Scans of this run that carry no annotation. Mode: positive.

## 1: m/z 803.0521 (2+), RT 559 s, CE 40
119.086 106
125.000 431
146.982 137
162.947 119
163.015 421
180.958 170
184.074 138
300.966 411
319.194 324
337.205 222
443.256 98
502.331 999
503.333 514
504.343 385
521.298 175
522.307 176
523.312 123
599.502 92
601.516 106
661.924 132
662.429 378
662.932 281
743.461 128
803.051 616
822.523 142
1101.758 145
1102.770 396
1103.772 261

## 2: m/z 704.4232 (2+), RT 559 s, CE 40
104.107 31
125.000 31
184.073 151
300.965 100
347.096 38
541.335 242
542.338 999
543.337 59
601.120 31
629.869 93
630.372 70

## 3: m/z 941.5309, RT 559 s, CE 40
67.055 397
230.244 347
300.943 999
301.004 511
477.245 304
710.979 374
746.481 369
805.548 986

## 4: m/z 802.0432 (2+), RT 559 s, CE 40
121.101 81
125.000 331
135.116 74
163.015 273
180.958 100
184.073 214
300.953 203
319.195 280
337.205 266
502.331 999
503.332 270
504.340 95
519.292 122
520.296 291
521.302 436
522.310 298
523.314 244
599.498 151
661.418 294
661.924 142
662.428 214
743.468 78
802.035 494
820.525 163
944.513 100
1100.756 256
1101.762 141
1102.771 197

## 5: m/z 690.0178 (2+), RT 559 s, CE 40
104.107 30
125.000 97
163.015 119
184.073 82
221.633 62
221.654 36
270.642 38
300.951 68
301.010 33
319.194 999
319.237 53
320.197 146
321.206 56
337.204 782
338.207 139
339.221 69
351.219 69
410.761 245
411.261 141
411.359 54
411.767 123
443.255 60
502.329 883
503.332 226
504.340 150
775.738 37
993.607 30

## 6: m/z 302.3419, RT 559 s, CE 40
216.022 999
216.057 761

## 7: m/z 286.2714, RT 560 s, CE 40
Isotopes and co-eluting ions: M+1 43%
57.071 16
65.045 7
71.086 9
214.869 39
286.272 999

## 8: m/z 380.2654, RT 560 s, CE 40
72.938 185
89.964 193
90.948 40
128.964 117
131.975 49
143.974 44
145.990 45
146.974 44
159.969 45
172.006 38
173.986 44
302.233 69
318.228 112
320.243 460
321.245 68
330.152 57
332.167 83
334.183 191
338.254 90
348.167 61
348.238 441
349.240 77
350.179 40
352.193 999
353.196 124
366.250 176
367.254 40
380.270 85

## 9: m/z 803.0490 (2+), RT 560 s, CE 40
125.000 345
162.947 103
163.016 322
180.958 134
184.073 250
198.967 82
213.436 716
300.947 136
319.194 339
337.204 228
338.209 88
502.330 999
503.333 421
504.342 372
521.305 84
522.307 149
599.506 90
600.505 100
601.518 91
661.930 85
662.426 380
662.931 270
803.053 801
821.519 78
822.530 119
1101.760 128
1102.771 330
1103.770 193

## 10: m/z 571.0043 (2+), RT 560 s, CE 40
81.071 54
89.060 70
133.086 55
151.620 60
160.626 259
161.127 66
169.631 174
178.636 54
213.440 59
222.135 50
291.248 605
291.750 260
292.249 80
300.253 463
300.755 233
301.255 59
307.262 55
309.259 59
318.227 52
320.243 235
321.245 54
371.227 96
430.876 999
431.378 730
431.878 254
439.883 120
440.384 91
571.007 157

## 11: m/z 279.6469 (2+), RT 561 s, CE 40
55.055 372
57.071 156
67.055 329
69.071 588
81.070 661
83.086 484
93.070 147
95.086 686
97.065 128
97.102 351
100.076 126
107.086 131
109.101 489
114.092 161
121.101 194
123.117 246
133.101 188
135.117 182
137.133 147
147.117 157
149.133 154
161.132 149
163.148 130
165.164 120
175.148 118
214.904 128
245.226 535
263.237 999

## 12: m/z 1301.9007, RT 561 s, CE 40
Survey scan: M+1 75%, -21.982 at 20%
98.985 44
104.107 144
125.000 214
184.073 999
520.339 194
782.568 273
1301.901 88

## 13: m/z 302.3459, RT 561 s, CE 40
213.794 282
213.818 999
213.842 246

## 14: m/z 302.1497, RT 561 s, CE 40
213.804 999

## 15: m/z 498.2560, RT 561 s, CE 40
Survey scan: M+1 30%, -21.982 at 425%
62.982 78
86.097 41
90.977 59
124.938 304
125.000 40
142.948 38
167.980 383
184.074 177
185.077 77
185.990 50
186.078 60
214.227 33
226.952 56
437.204 999
438.207 69
498.256 896

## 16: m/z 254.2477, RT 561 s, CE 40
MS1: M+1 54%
55.055 172
57.071 157
67.055 72
69.070 292
71.086 80
81.070 114
83.086 280
86.060 56
93.070 63
95.086 97
97.065 65
97.102 145
100.076 81
107.086 57
109.101 75
111.080 58
111.117 45
114.091 97
121.102 86
123.117 44
128.107 45
135.117 88
149.132 71
217.112 56
219.210 185
237.222 182
240.126 125
254.248 999

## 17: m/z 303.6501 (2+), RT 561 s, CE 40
62.510 380
300.952 999
358.010 179

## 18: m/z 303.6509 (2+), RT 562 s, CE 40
303.166 7
303.248 999
303.313 5
303.330 6
304.252 74

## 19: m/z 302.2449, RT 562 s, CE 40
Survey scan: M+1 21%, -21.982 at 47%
300.978 12
302.163 8
302.245 999

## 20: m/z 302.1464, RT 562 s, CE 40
215.765 999

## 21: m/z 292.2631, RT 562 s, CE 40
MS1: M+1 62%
55.055 143
67.055 547
69.071 151
79.055 130
81.070 890
83.086 107
90.977 97
93.070 183
95.086 747
105.070 72
107.086 228
109.101 496
119.086 82
121.101 171
123.117 269
135.117 138
137.132 175
145.101 74
149.132 92
151.148 97
156.955 79
163.148 82
173.133 81
177.164 76
187.148 69
257.226 179
275.237 682
292.263 999

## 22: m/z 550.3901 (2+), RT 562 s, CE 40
81.070 44
86.097 334
95.086 35
104.107 61
125.000 113
163.015 128
180.957 32
184.073 55
319.194 999
320.198 118
337.205 759
338.208 92
351.220 91
410.761 156
411.263 48
443.256 61
502.329 953
503.332 170
504.343 36

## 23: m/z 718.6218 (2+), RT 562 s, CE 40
109.102 55
159.609 224
168.614 319
169.116 52
175.622 39
177.619 36
184.074 50
299.237 521
299.739 209
300.240 31
300.964 91
319.192 35
438.865 194
439.366 112
575.502 40
576.506 69
577.514 999
578.520 120

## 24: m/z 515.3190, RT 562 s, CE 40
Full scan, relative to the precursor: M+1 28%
185.043 6
300.959 10
515.318 999

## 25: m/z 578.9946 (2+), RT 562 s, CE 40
159.609 496
160.111 86
168.614 554
169.116 93
175.622 49
177.619 37
299.237 999
299.739 380
300.241 58
438.865 145
439.367 108

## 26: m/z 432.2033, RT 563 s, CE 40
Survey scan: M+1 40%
90.977 51
302.245 999
303.248 59
313.273 55

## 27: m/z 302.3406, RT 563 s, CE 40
216.052 999

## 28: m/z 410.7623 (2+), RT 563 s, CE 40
57.071 59
67.055 61
69.071 177
71.074 55
71.086 38
81.070 106
83.086 519
86.097 409
95.086 61
97.065 270
97.102 62
109.065 238
110.976 37
125.000 137
163.016 140
180.958 50
184.074 58
270.642 48
319.194 999
320.198 162
321.210 38
337.205 680
338.209 119
339.221 57
351.221 68
502.329 746
503.332 186
504.342 55

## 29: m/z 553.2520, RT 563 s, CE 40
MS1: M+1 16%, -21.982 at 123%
124.938 127
198.974 999
461.203 908
462.208 40
553.251 776

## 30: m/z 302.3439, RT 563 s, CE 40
216.026 484
216.056 999

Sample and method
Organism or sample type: Triticum aestivum
MS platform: Thermo Q Exactive HF-X Orbitrap
Sample: material: grain; strain: Zhengmai 7698; extract: 80% methanol; method: positive polarity, C18; cultivar: ZM7698; chromatography: Reversed phase; Thermo Hypersil GOLD C18 (100 x 2.1mm, 1.9um)
Title: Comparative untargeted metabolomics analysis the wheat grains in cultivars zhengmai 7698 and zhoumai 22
